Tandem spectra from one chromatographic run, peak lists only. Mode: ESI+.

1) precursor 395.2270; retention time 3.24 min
89.059 100
133.087 49
144.077 24
155.100 8
166.091 30
177.112 29
188.102 15
210.119 12
221.137 11
395.226 9

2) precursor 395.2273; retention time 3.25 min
89.059 100
90.062 12
102.070 21
133.087 61
144.078 32
155.095 10
166.089 72
177.113 34
188.103 27
221.138 18

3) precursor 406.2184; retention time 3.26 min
89.060 12
133.087 7
144.079 4
177.112 5
210.116 8
276.154 5
395.233 5
403.712 8
404.216 7
406.216 100

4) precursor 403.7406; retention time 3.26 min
89.060 100
133.087 85
144.077 62
166.092 36
177.113 44
188.104 60
232.128 36
254.143 24
395.228 43
395.724 31

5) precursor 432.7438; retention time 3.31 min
89.060 100
133.086 80
138.033 46
160.047 33
166.093 81
177.112 33
195.093 59
254.119 34
401.231 36
424.223 55

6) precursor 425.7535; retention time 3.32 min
89.059 100
103.040 37
133.085 50
144.078 29
166.089 35
173.084 20
177.114 37
210.119 25
232.129 23
417.242 27

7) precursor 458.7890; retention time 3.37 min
89.059 100
133.086 69
144.078 16
155.101 20
166.091 17
177.113 58
188.104 14
199.125 16
221.137 30
457.237 52

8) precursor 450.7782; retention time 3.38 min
87.045 11
89.059 100
102.066 15
111.073 10
133.086 91
155.098 19
177.114 67
199.125 17
221.140 19
265.166 15

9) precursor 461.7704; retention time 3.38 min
89.060 100
90.061 10
133.085 78
144.077 19
166.090 36
177.112 33
188.104 41
210.115 22
221.141 28
232.128 10

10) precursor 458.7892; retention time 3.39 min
89.059 100
133.087 95
144.078 33
166.088 19
177.112 53
188.106 20
199.124 22
210.119 39
221.135 34
457.237 32

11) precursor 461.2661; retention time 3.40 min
89.059 100
133.085 72
144.077 39
155.099 26
166.090 46
177.111 38
188.104 27
199.129 30
221.137 20
265.165 20

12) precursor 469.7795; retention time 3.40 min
89.058 82
133.088 66
144.079 30
155.101 45
166.090 100
177.114 56
188.104 49
232.130 35
461.272 31
461.774 34

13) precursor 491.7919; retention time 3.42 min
89.060 100
133.084 95
166.092 61
177.114 49
188.104 33
232.128 33
254.144 33
483.281 76
483.784 28
491.793 52

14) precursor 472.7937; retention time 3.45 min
80.056 23
89.060 100
102.066 18
124.083 20
133.085 85
155.098 19
166.090 12
177.110 40
199.126 56
221.138 18

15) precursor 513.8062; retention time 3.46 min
89.059 100
133.085 86
166.089 56
177.112 37
188.103 33
210.117 32
276.156 27
505.293 89
505.800 36
513.807 59

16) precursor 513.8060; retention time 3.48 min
89.060 100
133.085 52
144.079 64
166.086 51
177.110 47
210.114 44
254.147 38
505.290 76
505.795 48
513.805 61

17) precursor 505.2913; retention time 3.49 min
89.060 73
133.085 100
144.078 35
166.090 33
177.110 39
188.105 40
199.127 16
210.120 16
254.147 16
265.162 17

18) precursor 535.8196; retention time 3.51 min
89.060 100
133.085 61
144.077 31
177.110 24
221.139 27
232.132 41
254.143 38
527.303 94
527.806 25
535.818 71

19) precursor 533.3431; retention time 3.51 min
89.059 66
133.086 100
177.113 46
188.102 40
221.143 19
233.071 16
524.838 23
527.308 73
527.806 49
531.296 20

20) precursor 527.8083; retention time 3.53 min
89.059 100
133.086 85
144.077 20
177.113 44
199.127 14
210.115 33
232.128 19
254.142 30
265.167 15
305.151 14

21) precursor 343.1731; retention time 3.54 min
114.064 8
131.929 8
201.002 8
254.048 7
283.076 8
295.870 8
300.818 8
323.174 8
327.203 13
343.173 100

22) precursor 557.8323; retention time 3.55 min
89.060 56
133.087 77
144.075 32
166.091 30
177.111 33
232.132 28
546.837 27
549.321 80
549.822 32
557.831 100

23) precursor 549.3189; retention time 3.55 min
89.060 81
133.087 100
144.077 22
166.090 41
177.112 60
188.101 19
210.114 43
221.136 47
232.128 36
549.321 26

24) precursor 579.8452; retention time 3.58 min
89.061 60
133.087 58
144.076 16
177.113 31
221.138 12
265.164 12
571.333 71
571.834 46
577.366 17
579.846 100

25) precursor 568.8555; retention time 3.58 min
87.043 24
89.058 93
133.086 100
144.078 25
166.094 26
177.112 26
188.106 42
210.117 32
221.139 39
567.300 40

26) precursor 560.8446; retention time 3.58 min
87.042 19
89.059 100
133.085 92
146.094 29
155.101 45
177.114 85
199.126 49
221.139 62
243.157 32
263.158 15

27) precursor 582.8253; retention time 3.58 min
89.060 15
133.085 23
177.112 14
232.129 11
254.141 13
571.331 21
579.845 36
580.342 19
580.856 11
582.826 100

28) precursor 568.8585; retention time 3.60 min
89.060 100
117.092 13
133.087 70
177.112 50
191.091 16
199.127 12
221.139 22
230.149 13
265.172 10
567.302 47

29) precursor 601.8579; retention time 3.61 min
89.058 32
133.085 47
144.077 16
166.090 26
177.114 17
188.104 15
590.863 28
593.349 22
593.839 18
601.858 100

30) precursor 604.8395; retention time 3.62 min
89.059 36
133.085 36
144.078 22
177.114 18
593.342 29
593.854 18
601.321 19
601.862 62
602.871 16
604.838 100

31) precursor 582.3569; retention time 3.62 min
80.053 13
89.060 100
102.069 9
133.085 73
155.104 14
175.095 10
177.114 51
199.126 14
221.139 27
265.170 12

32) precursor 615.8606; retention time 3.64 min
89.059 100
133.085 40
166.086 21
177.111 55
199.129 12
221.139 17
232.129 23
248.918 12
393.967 19
612.888 13

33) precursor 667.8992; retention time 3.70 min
89.059 32
133.084 54
177.113 28
221.136 24
657.413 17
657.916 19
659.381 33
665.417 29
665.917 20
667.904 100

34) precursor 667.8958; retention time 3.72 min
80.056 41
89.060 85
102.069 24
124.078 30
133.086 100
177.113 40
657.400 28
659.389 28
665.909 27
667.901 86

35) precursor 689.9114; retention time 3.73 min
89.061 30
133.084 37
657.990 18
678.926 26
679.429 28
681.401 56
681.908 33
687.441 45
687.935 43
689.920 100

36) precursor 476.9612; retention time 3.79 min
80.052 14
89.059 72
111.072 12
124.081 31
133.085 100
155.099 35
177.112 48
199.125 27
221.141 11
475.252 52

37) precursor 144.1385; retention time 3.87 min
84.959 4
116.977 5
117.070 8
119.964 4
121.966 100
131.960 19
144.138 39

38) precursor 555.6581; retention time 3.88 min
89.061 44
124.083 16
133.085 100
166.093 15
215.127 62
221.140 31
232.130 18
254.120 24
309.171 14
541.313 19

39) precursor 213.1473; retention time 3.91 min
131.932 21
137.094 5
149.942 8
153.136 5
172.956 12
185.916 5
186.122 5
193.923 5
199.011 7
213.147 100

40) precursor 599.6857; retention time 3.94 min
87.043 16
89.061 66
102.068 29
133.087 100
155.097 18
177.113 23
188.105 36
215.126 28
567.344 14
597.362 23

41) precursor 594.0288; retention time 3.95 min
80.057 27
89.062 47
102.068 21
124.086 19
133.085 100
146.095 21
155.100 18
177.112 26
343.166 19
466.228 18

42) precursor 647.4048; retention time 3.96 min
197.117 27
215.129 100
216.131 25
221.135 21
259.154 27
303.189 24
612.356 27
629.387 25
644.010 78
647.403 70

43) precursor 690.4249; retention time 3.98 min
89.061 36
177.113 13
215.129 100
259.152 19
347.203 14
507.265 12
540.020 12
602.018 11
673.397 13
690.431 96

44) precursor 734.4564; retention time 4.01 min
133.087 20
199.143 14
215.127 100
252.108 14
255.113 17
284.250 13
303.170 16
571.746 12
717.419 20
734.462 55

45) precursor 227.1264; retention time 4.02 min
89.059 7
111.082 11
131.056 8
145.929 12
181.951 8
185.010 8
196.017 8
204.926 8
204.966 15
227.126 100

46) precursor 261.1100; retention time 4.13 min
88.076 10
159.979 11
165.025 7
220.862 7
226.867 8
229.904 11
232.119 8
242.942 10
245.155 7
261.113 100

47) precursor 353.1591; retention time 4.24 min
129.069 7
151.114 18
186.899 9
260.844 6
286.938 8
293.145 19
296.929 6
307.875 8
324.837 6
353.160 100

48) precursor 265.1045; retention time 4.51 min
119.086 5
159.008 4
169.123 4
174.086 5
212.917 5
215.033 6
223.115 6
235.988 9
241.903 5
265.106 100

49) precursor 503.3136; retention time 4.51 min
159.169 8
240.975 7
252.951 9
361.242 7
438.747 8
462.199 8
463.193 11
465.188 9
497.147 7
503.320 100

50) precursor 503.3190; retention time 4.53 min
170.088 10
175.138 9
229.924 10
239.142 9
345.336 8
369.924 9
373.885 8
422.102 10
437.921 8
503.326 100

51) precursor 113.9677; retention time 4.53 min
90.948 100
100.943 48
108.009 6

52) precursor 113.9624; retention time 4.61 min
90.947 62
91.993 4
99.007 4
100.942 29
108.955 5
113.963 100

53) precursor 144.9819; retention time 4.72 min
121.966 100
131.961 39
144.983 25

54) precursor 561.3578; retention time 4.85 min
145.101 8
208.938 9
245.143 9
282.911 8
313.929 10
351.016 8
440.773 9
543.315 8
559.322 8
561.360 100

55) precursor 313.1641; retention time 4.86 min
99.082 52
131.087 61
177.124 67
189.081 52
205.971 59
209.119 78
211.166 52
254.831 72
255.126 100
284.107 67

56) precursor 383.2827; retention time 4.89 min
171.138 100
172.142 14
365.250 13
381.194 4

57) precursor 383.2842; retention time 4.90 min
89.059 4
171.138 100
172.141 11
365.254 21
366.256 4

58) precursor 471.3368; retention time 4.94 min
133.085 4
171.138 100
172.142 14
453.306 15
454.309 5
471.335 3

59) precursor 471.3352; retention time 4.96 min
133.084 4
171.138 100
172.141 12
453.305 20
454.307 5
471.336 4

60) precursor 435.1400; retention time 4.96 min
353.087 10
391.147 14
394.119 26
407.125 22
412.126 100
413.125 14
414.130 16
430.134 69
431.134 15
432.266 18

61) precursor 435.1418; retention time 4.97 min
369.089 13
371.096 12
389.108 12
394.116 13
407.116 49
408.126 11
412.127 90
413.129 19
430.138 100
431.142 20

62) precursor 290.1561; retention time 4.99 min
117.069 6
126.043 6
145.019 9
163.035 6
171.136 16
172.137 10
205.088 6
209.947 6
227.100 12
290.156 100

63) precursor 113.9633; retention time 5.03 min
90.948 42
91.001 4
100.943 21
108.008 4
108.956 3
113.964 100

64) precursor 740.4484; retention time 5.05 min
171.143 2
172.140 3
595.340 2
736.490 2
736.516 2
737.498 2
738.530 2
740.448 100

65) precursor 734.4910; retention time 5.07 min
89.061 11
133.087 13
171.138 100
172.140 12
173.139 7
463.291 4
583.237 5
717.467 11
718.470 5
734.497 72

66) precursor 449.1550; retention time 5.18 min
385.117 14
421.135 33
422.140 16
424.140 12
426.140 100
427.141 22
428.145 13
444.150 82
445.155 27
446.148 20

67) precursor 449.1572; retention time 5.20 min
189.034 6
385.113 7
403.128 14
421.132 18
426.140 100
427.145 23
428.143 12
444.151 49
445.156 16
446.145 13

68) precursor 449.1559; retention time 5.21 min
162.983 12
403.128 15
408.127 10
421.137 26
422.138 18
426.139 100
427.145 23
444.149 62
445.146 15
446.149 10

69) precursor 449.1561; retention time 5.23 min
383.100 20
408.128 9
421.136 33
422.129 8
426.140 100
427.144 30
428.139 19
444.151 71
445.151 20
446.151 21

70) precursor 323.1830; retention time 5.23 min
81.074 8
94.079 8
155.033 21
171.132 10
181.162 8
186.165 10
263.168 16
264.160 12
277.142 17
323.179 100

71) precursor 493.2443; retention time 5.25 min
367.106 27
421.135 53
422.141 60
426.139 100
427.144 44
428.151 36
444.146 46
445.158 34
446.149 31
493.244 73

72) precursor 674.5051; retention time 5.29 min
117.086 29
175.131 37
221.147 27
255.973 25
312.242 24
330.215 25
343.152 27
357.152 29
549.569 26
674.512 100

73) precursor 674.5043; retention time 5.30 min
117.092 31
173.137 17
212.817 15
357.145 21
357.288 21
358.148 17
570.968 16
634.308 16
657.484 27
674.509 100

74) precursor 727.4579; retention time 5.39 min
185.842 7
413.273 9
415.283 100
416.283 25
433.294 19
545.276 8
703.291 10
724.324 12
725.316 16
725.348 23

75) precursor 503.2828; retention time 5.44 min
379.116 3
417.136 9
427.231 3
440.158 18
456.186 3
458.165 11
459.154 5
460.166 3
463.173 5
503.283 100

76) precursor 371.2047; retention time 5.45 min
145.106 2
161.132 2
213.170 3
268.267 4
319.245 3
337.255 11
349.008 2
355.262 42
356.279 3
371.205 100

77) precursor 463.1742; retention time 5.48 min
397.114 27
399.128 15
417.139 18
419.175 19
422.146 21
435.150 66
440.155 100
441.161 20
458.164 62
459.171 30

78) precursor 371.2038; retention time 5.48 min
130.073 9
159.051 8
200.151 8
255.004 8
268.266 11
346.209 7
355.257 8
368.743 6
369.191 9
371.203 100

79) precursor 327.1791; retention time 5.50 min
91.053 7
117.087 7
121.100 7
147.116 6
149.133 12
175.001 7
201.042 8
207.176 7
265.138 7
327.179 100

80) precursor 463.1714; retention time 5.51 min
381.126 18
397.111 20
417.141 23
435.151 34
436.156 18
440.153 100
441.154 26
458.164 31
459.177 24
463.172 15

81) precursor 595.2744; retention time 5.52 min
103.073 9
121.103 9
203.108 10
211.155 14
235.134 9
355.195 9
475.230 15
496.804 9
537.288 14
595.277 100

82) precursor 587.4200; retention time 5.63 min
89.059 4
133.086 6
177.111 3
199.169 100
200.173 14
569.388 17
570.396 5
587.418 13

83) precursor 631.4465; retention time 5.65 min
89.059 5
133.086 7
199.169 100
200.174 10
613.416 15
614.425 5
631.447 18

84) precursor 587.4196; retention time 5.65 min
89.059 5
133.086 4
177.112 3
199.169 100
200.173 11
569.391 17
570.391 5
584.285 3
587.424 10

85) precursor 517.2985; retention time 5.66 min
275.198 3
277.215 3
375.289 3
393.134 3
432.162 4
459.297 4
460.284 3
472.177 4
473.182 3
517.298 100

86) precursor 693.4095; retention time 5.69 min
261.193 9
367.140 8
367.184 7
371.162 13
616.960 6
638.397 6
665.404 7
690.423 9
691.466 25
693.404 100

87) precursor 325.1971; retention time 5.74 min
91.051 13
109.102 7
118.950 7
131.087 15
183.119 7
185.027 10
209.117 13
286.133 7
307.227 19
325.198 100

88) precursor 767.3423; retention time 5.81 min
117.089 15
173.083 15
229.123 18
385.168 14
467.234 20
707.324 23
726.430 15
741.914 20
743.313 17
767.351 100

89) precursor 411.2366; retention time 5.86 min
87.046 8
89.061 10
112.077 8
290.174 8
340.732 9
351.209 17
401.724 8
409.231 8
409.283 11
411.237 100

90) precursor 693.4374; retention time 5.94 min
89.062 18
131.089 12
359.293 12
573.303 13
635.326 26
636.349 12
690.443 46
691.339 27
691.461 25
693.446 100

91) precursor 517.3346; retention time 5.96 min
411.136 34
413.152 26
429.162 18
431.154 17
449.166 33
454.173 30
455.171 26
472.185 58
477.185 14
517.342 100

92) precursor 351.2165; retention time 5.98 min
101.046 9
123.119 16
127.073 8
133.088 8
195.126 9
269.137 10
270.007 9
291.184 13
292.198 8
351.217 100

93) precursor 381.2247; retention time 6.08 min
209.090 5
222.975 5
261.183 4
319.186 4
321.203 25
322.215 5
341.216 7
359.232 8
379.206 7
381.227 100

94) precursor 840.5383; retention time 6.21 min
133.087 2
227.200 3
228.204 2
639.357 2
836.585 2
837.505 9
838.005 7
838.509 5
840.538 100

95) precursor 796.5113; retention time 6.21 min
89.060 2
133.084 3
177.111 2
228.206 2
595.329 2
793.477 16
793.979 12
794.480 6
794.986 3
796.512 100

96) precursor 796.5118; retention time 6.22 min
227.201 2
595.329 3
792.560 2
793.476 5
793.975 4
794.477 4
794.984 2
796.513 100

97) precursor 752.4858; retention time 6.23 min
89.058 1
227.202 3
228.204 1
551.305 2
749.449 9
749.952 7
750.452 4
750.955 2
752.486 100

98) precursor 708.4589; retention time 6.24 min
133.085 1
507.279 2
705.423 7
705.924 7
706.429 3
708.459 100

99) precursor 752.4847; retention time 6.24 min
227.201 2
228.203 1
551.305 3
749.449 5
749.948 4
750.458 2
752.486 100

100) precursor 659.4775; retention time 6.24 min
89.060 7
133.086 7
227.201 100
228.204 16
641.448 11
642.450 4
659.478 18

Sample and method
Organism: Homo sapiens
Acquired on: maXis impact HD
Method: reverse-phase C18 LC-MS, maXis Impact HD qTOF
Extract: 90% ethanol-water
Material: stool (fecal swab)
Title: American Gut Phase 1 - Metabolomics
Keywords: human, stool, fecal, metabolome
